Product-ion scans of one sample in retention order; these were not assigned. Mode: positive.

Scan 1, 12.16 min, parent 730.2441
124.9967=58,184.0706=679,206.0258=62,313.2711=91,368.3077=68,464.5208=87,662.3685=66,685.4407=83,686.4350=149,727.4673=1000,727.6133=79,727.8353=79,727.9758=519,728.4783=609

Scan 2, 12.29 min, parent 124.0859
115.9674=16,124.0857=1000

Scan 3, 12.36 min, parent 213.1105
130.0857=332,132.0864=72,213.1108=1000

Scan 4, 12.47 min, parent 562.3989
251.0434=546,307.1068=475,308.1135=190,363.1717=1000,364.1725=426,419.2307=989,462.2914=162,475.2932=708,476.3063=232,517.3441=637,559.3680=363,559.5055=264,560.4191=268,562.3979=345

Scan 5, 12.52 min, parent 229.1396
131.0802=119,135.1150=75,145.0720=97,145.9471=48,145.9740=52,149.0919=119,163.9573=75,181.9747=75,184.9672=116,186.9804=71,187.1152=116,208.9057=60,229.1390=1000

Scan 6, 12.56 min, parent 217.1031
80.9508=192,90.9729=283,133.9298=1000,135.9296=208,151.9297=150,153.9357=225,161.0629=275,174.9547=150,192.9629=208,198.0972=267

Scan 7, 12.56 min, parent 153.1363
80.9304=64,98.0572=58,111.0657=41,153.1378=1000

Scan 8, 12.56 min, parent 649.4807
184.8851=82,283.2264=67,313.2023=54,348.2653=60,355.2660=61,364.2574=54,407.2433=66,509.4460=139,509.4831=77,562.4345=79,646.4316=82,646.5093=79,647.4323=164,649.4750=1000

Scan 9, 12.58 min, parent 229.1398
90.9747=170,159.0747=96,163.9585=185,172.0811=78,175.1304=78,184.8865=207,196.1086=74,204.0966=56,229.1385=1000

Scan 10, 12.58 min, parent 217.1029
80.9470=288,82.9455=93,118.0886=102,133.9265=157,217.1028=1000

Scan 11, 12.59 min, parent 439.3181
95.0868=50,155.0344=38,157.0184=40,173.0202=534,174.0226=103,184.0766=38,188.0284=40,191.1716=42,322.7769=54,338.2335=47,371.8207=64,436.2979=38,436.8102=49,439.3144=1000

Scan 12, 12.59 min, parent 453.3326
123.0430=49,183.0430=57,184.0662=56,187.0367=94,188.0378=37,189.0505=37,216.1400=54,252.8746=45,290.9455=56,382.7742=38,407.9650=45,451.3223=38,451.3579=42,453.3293=1000

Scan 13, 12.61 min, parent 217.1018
80.9425=108,133.9288=225,134.0194=108,135.9244=200,174.9579=175,177.1007=62,192.8700=58,200.9743=67,201.1006=92,217.1025=1000

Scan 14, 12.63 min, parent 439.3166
83.0850=49,173.0175=370,191.0332=84,199.0097=56,199.8182=54,273.9914=50,285.2470=64,360.1915=58,380.2489=50,395.2076=58,395.7364=49,437.2426=84,437.3409=73,439.3169=1000

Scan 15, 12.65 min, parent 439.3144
162.9098=144,173.0190=865,180.0400=144,184.0699=179,184.8844=242,205.0184=144,226.1102=152,239.2268=121,239.9653=139,297.2488=139,385.1751=139,422.2971=130,433.3926=175,439.3172=1000

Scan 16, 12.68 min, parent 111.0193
78.9990=192,88.0045=673,89.0015=122,97.0100=1000,98.0063=154,100.0139=584,101.9137=93,106.0135=122,109.0157=271

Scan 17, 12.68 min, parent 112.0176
88.0069=292,89.0001=302,96.0814=330,97.0090=1000,98.0069=547,100.0101=302,106.0141=717,109.0144=236,110.0161=368

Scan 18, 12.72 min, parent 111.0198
88.0046=868,88.9974=264,97.0096=1000,106.9977=248,108.8996=256,109.0180=215

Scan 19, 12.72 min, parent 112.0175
84.9479=173,88.0049=1000,89.9995=263,91.0068=199,96.0715=179,97.0077=853,98.8852=122,100.0106=590,106.0152=955,107.0136=212,109.0208=660

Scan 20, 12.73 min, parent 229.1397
87.0453=78,119.9746=51,129.9700=51,130.0825=102,163.9601=42,169.0066=102,182.9566=75,186.9810=84,201.0023=78,229.1390=1000

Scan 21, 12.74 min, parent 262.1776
90.9779=158,116.9657=86,179.1041=90,189.0856=75,191.0182=109,212.0125=139,219.8964=64,220.8671=79,246.0574=173,262.1768=1000

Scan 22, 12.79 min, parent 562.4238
294.1101=95,295.1136=46,308.1228=201,309.1311=62,322.1428=82,350.1727=50,364.1866=52,392.2229=56,406.2387=56,407.2452=37,559.3743=117,559.5131=79,560.3890=58,562.4245=1000

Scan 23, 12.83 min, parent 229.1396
83.9347=143,115.9651=100,130.0842=96,141.9787=96,142.9883=68,145.9356=84,145.9514=127,186.9822=199,188.9089=171,205.9566=92,207.8967=56,211.1255=116,229.1381=1000

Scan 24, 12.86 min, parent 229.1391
129.9715=101,148.0787=76,163.9650=59,184.0126=59,184.8831=38,187.9798=67,188.9069=55,189.0734=38,189.1092=38,190.0964=73,190.9000=42,196.9673=48,211.1235=38,229.1387=1000

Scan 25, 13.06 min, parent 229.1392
90.9734=154,119.9767=143,145.9500=141,163.9647=88,174.1045=69,183.0907=58,184.8533=69,186.9769=156,189.1115=37,190.1105=66,212.1276=32,229.1388=1000

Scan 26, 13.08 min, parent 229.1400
119.9697=82,145.9480=76,148.0847=159,165.9613=85,184.8938=74,186.9869=115,188.1172=76,189.1104=129,202.1039=44,213.1040=53,229.1380=1000

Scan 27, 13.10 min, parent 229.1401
100.9679=58,118.0617=75,119.9741=52,130.0850=84,135.9795=58,141.9816=81,159.9641=127,163.9627=69,164.9606=61,182.0782=66,184.8891=52,186.9623=84,202.1421=61,229.1394=1000

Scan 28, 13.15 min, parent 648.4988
202.1196=134,335.1456=110,336.1539=87,348.1581=142,349.1640=227,363.1799=110,364.1927=140,377.1946=91,615.4662=446,616.4673=276,630.4840=654,631.4880=420,632.4858=113,648.4940=1000

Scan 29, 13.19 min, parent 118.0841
76.9305=48,118.0842=1000

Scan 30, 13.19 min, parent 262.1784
97.0686=121,165.0908=66,190.0724=52,202.0903=55,204.0700=86,216.8890=107,216.9576=90,220.1416=73,233.9009=118,237.9960=62,243.8789=66,244.1148=90,262.1764=1000

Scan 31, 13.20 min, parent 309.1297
90.9764=105,206.1130=136,211.8278=97,243.2098=54,247.0896=62,247.2341=66,263.2386=101,309.1260=1000

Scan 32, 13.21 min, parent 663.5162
101.0720=44,171.0970=43,203.1071=44,284.2234=43,361.2538=51,523.4735=226,524.4749=76,610.4394=54,659.4200=57,660.4564=46,661.4507=140,661.5188=73,661.5442=75,663.5146=1000

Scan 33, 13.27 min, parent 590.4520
170.0383=42,220.2036=56,242.0883=50,268.2968=42,276.1132=42,289.1192=47,308.1269=53,562.4317=53,574.4202=215,575.4238=79,587.4835=88,587.5565=91,588.4033=42,590.4563=1000

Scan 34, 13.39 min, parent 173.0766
113.0296=87,133.9295=129,141.9802=61,173.0763=1000

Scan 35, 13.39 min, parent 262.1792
124.1184=99,135.0492=94,162.1082=108,164.1063=160,165.1078=108,189.0789=89,190.9871=221,204.8526=99,217.8812=99,233.8926=136,239.8757=113,240.9792=94,251.9087=89,262.1786=1000

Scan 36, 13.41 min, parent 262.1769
96.9212=107,185.1309=47,189.1056=95,192.8681=95,206.1096=67,210.8822=67,220.1710=55,228.8989=95,243.1244=71,243.8772=99,262.1802=1000

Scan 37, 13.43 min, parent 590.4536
294.1110=82,308.1277=141,309.1287=56,350.1757=63,364.1896=39,378.2022=69,392.2202=71,406.2369=56,448.2871=48,574.4293=111,576.4391=44,587.5489=599,588.5493=330,590.4554=1000

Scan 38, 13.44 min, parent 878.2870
296.9899=154,349.3123=111,423.1852=126,468.1087=111,698.9534=146,751.4363=130,783.8606=115,791.5201=158,813.6433=130,862.6388=115,874.0934=186,876.4778=130,876.6461=142,878.2827=1000

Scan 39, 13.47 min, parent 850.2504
207.0313=208,223.0601=259,225.0352=297,239.0952=373,281.0538=280,297.0791=195,299.0603=352,355.0698=1000,359.0261=339,371.0971=924,372.0931=301,373.0978=428,445.1155=432,850.2496=377

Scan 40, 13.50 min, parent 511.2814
142.9373=1000,144.9321=86,171.1093=75,183.0059=50,235.1229=45,281.3150=78,283.2840=60,406.9124=45,468.3322=56,491.3685=52,508.3235=45,509.4958=125,509.5334=67,511.2764=208

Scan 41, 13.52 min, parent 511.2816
97.0977=35,125.1322=47,128.1243=41,142.9375=1000,144.9337=38,147.1174=35,160.9459=88,167.1837=40,254.2404=40,356.0499=32,365.2883=41,491.5116=32,509.3397=34,511.2812=147

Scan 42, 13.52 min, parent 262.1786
133.0471=79,162.1039=154,164.1007=48,220.8786=83,238.0886=114,245.1517=171,256.8887=70,262.1809=1000

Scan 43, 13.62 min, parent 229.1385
129.9630=56,145.9502=54,161.1033=48,171.0703=51,184.8930=40,186.9809=67,188.8971=121,189.1086=97,213.1017=43,229.1371=1000

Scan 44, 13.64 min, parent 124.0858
123.0906=158,123.1141=13,123.9645=35,124.0185=19,124.0380=34,124.0859=1000

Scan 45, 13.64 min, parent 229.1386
119.9684=72,121.9723=87,130.0815=75,149.0694=81,158.1007=66,158.9637=54,163.9636=178,172.0948=84,184.8608=84,185.1377=54,186.9705=130,189.0805=69,201.0858=63,229.1372=1000

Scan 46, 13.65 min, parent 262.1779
127.9781=74,164.1042=86,177.0555=109,179.1034=86,193.1165=74,204.1695=102,206.1147=70,223.8564=82,251.9104=117,262.1793=1000

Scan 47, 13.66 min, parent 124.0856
105.9433=10,124.0854=1000

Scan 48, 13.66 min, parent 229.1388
118.9702=107,119.9753=68,141.0630=68,142.9952=68,145.9472=68,149.0724=81,163.9653=111,184.8879=287,189.1124=104,190.8984=75,210.1465=75,229.1402=1000

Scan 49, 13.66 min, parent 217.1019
80.9481=128,90.9766=57,148.0835=40,148.9345=59,163.1031=74,173.1138=69,174.0931=49,188.1089=44,217.1014=1000

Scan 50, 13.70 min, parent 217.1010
80.9474=447,82.9275=86,131.0574=82,133.9266=98,151.9403=59,157.0232=63,159.0982=118,176.0592=114,217.0992=1000

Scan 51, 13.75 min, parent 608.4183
81.0705=22,87.0485=20,123.0392=22,139.1333=22,282.2725=32,312.3252=23,370.2300=25,548.5032=28,588.4739=23,605.4204=30,605.4443=32,606.4459=42,606.5457=24,608.4200=1000

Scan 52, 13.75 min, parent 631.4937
306.1257=75,324.2090=97,418.2513=231,474.3142=347,475.3053=164,530.3752=355,531.3795=150,586.4387=1000,587.4377=239,588.4442=91,628.0894=51,628.7444=54,629.5070=244,631.4971=76

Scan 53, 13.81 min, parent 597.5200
115.0778=71,227.1219=83,229.0891=71,260.0040=71,262.9452=77,314.2898=59,327.8173=62,431.2204=86,463.0981=62,503.4751=68,567.3892=68,577.5583=187,595.3741=74,597.5172=1000

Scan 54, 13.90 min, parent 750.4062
457.2318=60,471.1534=70,691.4712=98,691.5486=721,692.5507=334,693.5532=61,709.2579=86,709.3107=131,709.3795=1000,710.3920=370,711.3732=489,712.3804=310,713.3915=64,747.8603=82

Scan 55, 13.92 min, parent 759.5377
147.0464=76,184.0743=113,195.0082=68,317.1237=76,398.2607=70,629.5687=70,691.4791=78,691.5502=1000,692.5533=607,693.5550=183,738.5129=74,756.4908=255,756.9854=152,757.4965=179

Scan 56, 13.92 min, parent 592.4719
202.1186=89,217.1429=113,294.2755=71,310.1388=68,511.2855=56,526.3138=53,548.4021=117,563.4243=60,576.4379=442,577.4418=190,578.4503=71,589.3907=99,590.4747=246,592.4709=1000

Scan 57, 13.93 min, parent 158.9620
90.9777=1000,91.0804=42,91.1213=37,91.9801=42

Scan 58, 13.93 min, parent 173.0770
87.9758=54,130.0608=117,173.0757=1000

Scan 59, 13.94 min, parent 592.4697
174.0891=31,188.1003=49,201.1088=29,202.1187=73,203.1240=43,217.1398=68,310.0736=34,317.1687=29,548.4080=36,576.4407=347,577.4409=144,590.3517=48,590.4714=147,592.4708=1000

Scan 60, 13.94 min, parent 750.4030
189.1620=53,438.2977=59,691.5440=160,692.5464=147,693.3456=63,693.5753=60,695.3399=60,709.3789=1000,710.3868=372,711.3822=248,712.3863=131,746.5172=52,746.8485=97,747.4882=87

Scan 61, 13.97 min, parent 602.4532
226.9627=135,278.1179=75,293.1417=92,309.1337=92,320.1639=88,321.1329=150,323.1434=122,392.2115=77,465.5453=84,578.0145=69,587.4320=127,599.5331=144,600.5463=103,602.4614=1000

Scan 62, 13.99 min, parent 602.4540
213.9796=50,281.1417=44,293.1357=110,294.1464=47,320.8168=44,321.1388=63,516.3511=47,572.4050=61,573.4286=58,587.4265=67,590.4330=44,590.4814=48,599.5401=93,602.4608=1000

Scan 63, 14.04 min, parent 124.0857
123.0899=169,123.9649=11,124.0387=51,124.0851=1000

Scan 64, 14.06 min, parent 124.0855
82.0669=13,83.0574=13,124.0853=1000

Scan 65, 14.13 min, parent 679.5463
80.9485=34,111.0450=40,204.0685=44,299.2610=46,339.2579=51,340.2592=42,537.4962=65,608.5379=145,610.9301=34,676.4951=56,677.3701=75,677.4160=90,677.9583=39,679.5451=1000

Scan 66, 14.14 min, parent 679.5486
269.1058=25,286.2647=27,300.2603=31,339.2448=25,440.2058=23,538.5075=26,608.5590=65,609.5513=24,663.4390=28,675.9336=24,677.4185=103,677.5134=71,677.5835=24,679.5478=1000

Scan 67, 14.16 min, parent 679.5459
123.1201=34,167.9997=25,298.2777=25,353.2687=68,478.0316=37,538.4890=47,607.5504=25,608.5418=84,609.5677=44,613.5187=25,676.4642=26,677.4097=63,677.4472=87,679.5494=1000

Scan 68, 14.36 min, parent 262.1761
164.0810=49,175.1090=86,187.0883=86,192.0518=92,194.0074=89,210.8807=76,220.1701=63,245.1520=86,262.1771=1000

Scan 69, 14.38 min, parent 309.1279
184.9881=73,240.9004=80,242.8404=57,267.0641=80,270.9817=80,307.1327=107,307.1665=210,307.2172=122,309.1302=1000

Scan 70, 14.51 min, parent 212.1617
115.0537=98,130.0854=1000,153.1647=107,170.1860=107,212.1609=924

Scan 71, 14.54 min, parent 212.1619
97.0980=193,129.0465=200,130.0813=1000,153.1257=274,153.1611=222,173.0847=193,212.1612=993

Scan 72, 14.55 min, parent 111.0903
97.0056=226,106.0168=222,111.0899=1000

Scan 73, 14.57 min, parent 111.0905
96.5404=84,97.5573=39,99.5137=246,101.1551=39,108.5147=296,109.0174=73,109.5139=89,111.0901=1000

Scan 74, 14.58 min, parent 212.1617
84.0779=65,90.9753=42,97.1011=65,130.0846=1000,153.1599=65,173.0938=60,210.0277=53,212.1616=670

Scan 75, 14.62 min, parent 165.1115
83.0599=57,84.0793=67,107.0557=62,115.9647=54,124.0877=179,125.0794=73,125.1059=47,131.0815=78,147.0913=62,148.0870=111,165.1111=1000

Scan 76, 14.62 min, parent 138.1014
110.0808=77,123.0765=96,138.1002=1000

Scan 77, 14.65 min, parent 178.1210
91.0535=32,119.0481=117,121.0566=18,135.9249=37,137.0805=24,137.1053=29,159.9700=22,178.1199=1000

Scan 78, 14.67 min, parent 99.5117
85.0703=56,88.0051=224,89.0027=144,93.9991=56,97.0099=1000,98.0032=194

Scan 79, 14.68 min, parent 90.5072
78.9972=57,83.9379=43,87.0041=94,88.0038=1000,88.1175=60,89.0007=30

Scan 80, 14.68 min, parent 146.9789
101.1186=103,104.0442=80,107.0586=127,108.0476=70,118.9689=63,119.9373=100,119.9737=457,120.9780=213,121.9643=143,123.9621=783,128.9593=133,130.0457=127,133.9590=403,146.9785=1000

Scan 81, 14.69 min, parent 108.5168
77.9974=273,82.9971=137,87.0040=1000,88.0045=166,88.9651=266,89.0040=216,89.9224=288,96.0089=417,97.9392=130,97.9553=173,98.0135=885,105.0031=180

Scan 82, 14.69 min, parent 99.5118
74.9370=31,78.9998=203,87.0034=125,88.0046=769,89.0017=91,90.9481=34,96.0069=73,97.0089=1000,98.0071=217

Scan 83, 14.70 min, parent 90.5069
77.9977=73,78.9998=160,87.0042=1000,88.0044=872,88.0247=55,89.0011=201

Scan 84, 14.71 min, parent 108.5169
77.0009=50,77.9995=162,82.9956=44,86.0032=121,87.0043=1000,94.0034=59,95.0112=70,96.0095=562,96.9974=49,97.0113=89,97.9483=100,98.0133=433,99.0112=70,105.0132=88

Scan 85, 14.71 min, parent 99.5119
77.9987=125,78.9988=176,83.9963=79,87.0041=282,87.9619=48,88.0042=648,89.0019=158,90.9461=82,92.9476=86,94.9493=49,96.0093=413,96.9864=78,97.0093=1000,98.0049=493

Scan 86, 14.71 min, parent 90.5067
77.9988=88,78.9990=98,82.9976=33,83.9959=37,87.0042=1000,88.0050=331

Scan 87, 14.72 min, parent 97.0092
78.0003=500,79.9970=178,85.0043=203,86.0072=720,87.0029=1000

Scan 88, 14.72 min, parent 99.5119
74.9380=47,77.9984=83,78.9994=67,87.0044=680,87.0856=42,88.0044=702,88.0235=96,89.0041=49,90.9454=79,92.9479=39,96.0091=411,97.0091=1000,98.0078=120

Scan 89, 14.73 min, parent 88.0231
77.9993=293,79.0162=303,86.0065=1000

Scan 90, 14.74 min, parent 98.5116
77.9994=64,78.9995=62,79.9981=34,86.0021=66,87.0037=1000,88.0052=283,88.0308=49,89.0062=31,94.0101=33,96.0092=936,97.0099=622

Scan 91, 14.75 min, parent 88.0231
77.9988=982,82.9968=356,86.0047=1000

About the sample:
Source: Mus musculus
MS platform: maXis
Preparation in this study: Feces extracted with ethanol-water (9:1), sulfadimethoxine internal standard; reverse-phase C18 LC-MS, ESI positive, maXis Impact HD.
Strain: C57Bl/6
Treatment: normal chow diet
Antibiotics: none
Material: feces
Method: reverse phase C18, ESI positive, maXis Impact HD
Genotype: wild type
Time: 11 months
Extract: ethanol-water (9:1)
Health: NASH,lean, adenomas
Title: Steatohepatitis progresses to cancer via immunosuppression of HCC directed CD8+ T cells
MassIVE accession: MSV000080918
